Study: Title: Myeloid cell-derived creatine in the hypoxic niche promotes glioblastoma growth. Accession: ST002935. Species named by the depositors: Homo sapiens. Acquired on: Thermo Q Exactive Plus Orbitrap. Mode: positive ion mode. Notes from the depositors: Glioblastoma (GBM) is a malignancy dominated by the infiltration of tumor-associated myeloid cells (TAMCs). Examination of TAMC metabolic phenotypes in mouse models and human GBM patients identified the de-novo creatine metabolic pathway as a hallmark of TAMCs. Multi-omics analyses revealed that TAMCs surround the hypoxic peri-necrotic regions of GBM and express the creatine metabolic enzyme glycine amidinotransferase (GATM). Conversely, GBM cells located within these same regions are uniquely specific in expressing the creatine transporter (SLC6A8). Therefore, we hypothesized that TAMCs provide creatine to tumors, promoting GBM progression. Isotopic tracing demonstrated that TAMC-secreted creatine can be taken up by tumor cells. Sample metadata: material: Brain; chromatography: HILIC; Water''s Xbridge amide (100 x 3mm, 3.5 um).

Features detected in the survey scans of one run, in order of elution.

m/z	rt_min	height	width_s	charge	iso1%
208.154	4.32	1.1e5	39	-	-
115.095	4.32	9.2e4	71	-	-
280.173	4.32	7.6e4	18	-	-
190.107	4.36	1.4e6	43	-	-
131.118	4.36	2.9e5	55	-	-
663.289	4.36	2.3e5	27	-	-
123.066	4.36	1.6e5	27	-	-
203.223	4.36	1.2e5	43	-	-
576.292	4.36	1.2e5	67	-	-
341.210	4.36	8.9e4	20	-	-
269.107	4.36	8.5e4	26	-	-
88.076	4.36	8.3e4	43	-	-
117.066	4.39	1.0e5	51	-	-
123.093	4.39	7.4e4	8	-	-
208.162	4.42	7.2e4	12	-	-
253.116	4.42	5.4e4	18	-	-
144.982	4.46	2.5e5	90	-	-
84.057	4.46	1.5e5	102	-	-
123.075	4.46	7.2e4	14	-	-
454.170	4.49	3.7e5	65	-	-
191.111	4.49	1.3e5	45	-	-
201.241	4.49	9.9e4	55	-	-
96.044	4.49	9.5e4	43	-	-
172.116	4.49	9.3e4	73	-	-
243.044	4.49	9.3e4	45	-	-
209.128	4.49	8.6e4	10	-	-
247.111	4.49	8.2e4	57	-	-
82.042	4.49	7.4e4	33	-	-
210.053	4.49	5.7e4	35	-	-
170.092	4.49	5.1e4	35	-	-
90.055	4.52	2.2e6	14	-	-
216.123	4.52	1.8e5	73	-	-
192.113	4.52	1.6e5	75	-	-
238.107	4.52	1.5e5	45	-	-
141.139	4.52	9.5e4	39	-	-
156.065	4.52	8.5e4	25	-	-
791.526	4.52	5.7e4	22	-	-
120.066	4.55	9.5e5	121	1	10
66.034	4.55	1.1e5	143	-	-
84.044	4.55	5.4e4	12	-	-
137.107	4.55	5.1e4	12	-	-
198.956	4.59	4.6e5	37	-	-
123.091	4.59	3.6e5	35	-	-
152.054	4.59	8.9e4	12	-	-
550.467	4.59	5.6e4	37	-	-
476.306	4.59	5.3e4	25	-	-
455.165	4.62	1.1e5	39	-	-
437.193	4.62	1.0e5	67	-	-
178.038	4.62	1.0e5	27	-	-
128.083	4.62	8.7e4	18	-	-
375.216	4.62	6.3e4	18	-	-
116.891	4.62	5.0e4	18	-	-
129.066	4.65	3.6e5	47	-	-
682.544	4.65	1.0e5	20	-	-
141.085	4.65	1.0e5	59	-	-
485.287	4.65	9.5e4	55	-	-
151.086	4.65	8.7e4	51	-	-
200.954	4.65	8.7e4	27	-	-
594.493	4.65	8.3e4	45	-	-
102.091	4.65	7.3e4	49	-	-
323.128	4.65	5.9e4	12	-	-
453.167	4.68	1.5e6	73	-	-
541.291	4.68	6.4e5	39	1	34
112.059	4.68	2.1e5	37	-	-
525.259	4.68	1.7e5	24	1	41
120.056	4.68	1.7e5	141	-	-
136.076	4.68	8.5e4	20	-	-
444.331	4.68	8.4e4	49	-	-
497.264	4.68	7.3e4	14	-	-
554.285	4.68	7.1e4	20	-	-
223.144	4.68	6.8e4	39	-	-
262.758	4.68	6.7e4	26	-	-
497.235	4.68	6.6e4	12	-	-
114.055	4.68	5.7e4	10	-	-
269.108	4.68	5.5e4	8	-	-
182.982	4.72	1.7e5	33	-	-
109.076	4.72	1.5e5	55	-	-
526.313	4.72	8.5e4	29	-	-
664.291	4.72	4.9e4	14	-	-
814.622	4.75	6.9e4	29	-	-
518.311	4.75	6.6e4	18	-	-
110.071	4.78	1.2e5	41	-	-
186.828	4.78	8.5e4	37	-	-
151.123	4.78	7.2e4	47	-	-
260.761	4.78	6.1e4	27	-	-
137.071	4.78	5.5e4	16	-	-
128.084	4.81	7.7e4	24	-	-
484.186	4.81	5.5e4	27	-	-
285.290	4.85	1.3e5	26	-	-
373.278	4.85	5.3e4	10	-	-
90.055	4.88	2.2e6	28	-	-
95.060	4.88	1.8e6	59	-	-
94.053	4.88	3.3e5	171	-	-
858.648	4.88	5.3e4	45	-	-
98.060	4.88	5.3e4	39	-	-
314.019	4.88	5.0e4	22	-	-
128.107	4.91	5.5e4	16	-	-
209.092	4.98	4.1e5	26	1	11
371.326	4.98	9.6e4	22	-	-
281.222	4.98	7.5e4	28	-	-
127.091	4.98	6.8e4	12	-	-
130.086	5.01	1.0e6	28	1	9
302.244	5.01	3.2e5	14	-	-
424.342	5.01	1.4e5	39	-	-
298.347	5.01	8.8e4	77	-	-
287.053	5.01	7.2e4	26	-	-
241.155	5.01	6.7e4	55	-	-
74.071	5.01	5.6e4	43	-	-
272.185	5.01	5.1e4	18	-	-
368.425	5.04	2.4e5	59	1	31
400.342	5.04	1.5e5	14	-	-
206.129	5.04	1.4e5	35	-	-
282.146	5.04	8.0e4	39	-	-
224.923	5.04	7.4e4	27	-	-
473.300	5.04	6.4e4	14	-	-
174.124	5.04	5.5e4	12	-	-
144.102	5.08	2.1e5	28	-	-
228.196	5.08	1.1e5	43	-	-
422.326	5.08	7.4e4	33	-	-
331.061	5.08	6.1e4	31	-	-
333.246	5.08	5.9e4	35	-	-
204.138	5.11	1.4e5	57	-	-
260.161	5.11	5.7e4	24	-	-
223.058	5.11	5.7e4	12	-	-
269.107	5.11	5.0e4	18	-	-
140.082	5.14	1.3e6	61	-	-
171.113	5.14	1.2e6	82	-	-
199.144	5.14	8.7e5	39	1	14
175.144	5.14	4.4e5	55	-	-
197.040	5.14	1.9e5	20	-	-
398.326	5.14	1.9e5	16	-	-
208.108	5.14	1.3e5	41	-	-
259.129	5.14	9.0e4	33	-	-
304.198	5.14	8.5e4	22	-	-
222.149	5.14	7.6e4	29	-	-
127.123	5.14	7.0e4	39	-	-
172.152	5.14	6.4e4	39	-	-
488.358	5.14	5.1e4	20	-	-
192.077	5.18	1.7e6	33	1	11
153.090	5.18	1.1e6	33	1	7
117.113	5.18	8.5e5	31	-	-
250.130	5.18	6.9e5	31	-	-
153.066	5.18	3.1e5	33	-	-
158.843	5.18	1.1e5	22	-	-
284.331	5.18	6.9e4	31	-	-
375.216	5.18	5.9e4	16	-	-
230.033	5.18	5.7e4	14	-	-
267.145	5.18	5.3e4	14	-	-
266.151	5.18	5.1e4	18	-	-
172.119	5.21	5.7e5	37	-	-
161.092	5.21	4.4e5	39	-	-
154.086	5.21	3.4e5	28	-	-
141.102	5.21	2.3e5	35	-	-
156.845	5.21	1.2e5	20	-	-
396.310	5.21	8.6e4	8	-	-
318.148	5.21	8.5e4	31	-	-
197.165	5.21	8.5e4	24	-	-
314.171	5.21	7.4e4	45	-	-
194.092	5.21	7.3e4	30	-	-
254.115	5.21	6.8e4	18	-	-
168.102	5.21	5.3e4	31	-	-
113.071	5.24	2.0e6	33	1	5
198.135	5.24	1.0e6	31	1	7
441.332	5.24	1.4e5	26	-	-
190.097	5.24	1.4e5	51	-	-
215.103	5.24	1.2e5	33	-	-
291.148	5.24	8.2e4	26	-	-
105.110	5.24	7.6e4	45	-	-
174.066	5.24	7.2e4	22	-	-
356.243	5.24	6.1e4	16	-	-
201.123	5.27	8.0e5	37	1	9
139.087	5.27	2.2e5	37	-	-
267.206	5.27	2.0e5	16	-	-
343.295	5.27	1.6e5	14	-	-
197.092	5.27	1.5e5	33	-	-
372.311	5.27	1.4e5	24	-	-
232.993	5.27	1.1e5	26	-	-
401.348	5.27	1.1e5	16	-	-
224.059	5.27	9.2e4	35	-	-
337.142	5.27	9.0e4	96	-	-
467.276	5.27	7.9e4	18	-	-
190.944	5.27	7.7e4	22	-	-
262.108	5.27	5.1e4	12	-	-
168.065	5.31	2.2e6	24	1	8
176.092	5.31	1.3e6	29	1	8
112.896	5.31	8.4e5	73	-	-
248.113	5.31	5.8e5	37	-	-
150.055	5.31	4.7e5	24	-	-
220.097	5.31	4.6e5	55	-	-
142.050	5.31	4.4e5	27	-	-
348.274	5.31	2.8e5	31	-	-
114.893	5.31	2.5e5	37	-	-
281.090	5.31	2.4e5	82	-	-
334.176	5.31	2.4e5	29	-	-
346.331	5.31	2.2e5	59	-	-
506.360	5.31	2.0e5	10	-	-
147.076	5.31	1.7e5	35	-	-
221.170	5.31	1.3e5	18	-	-
113.034	5.31	1.2e5	31	-	-
426.357	5.31	1.1e5	26	-	-
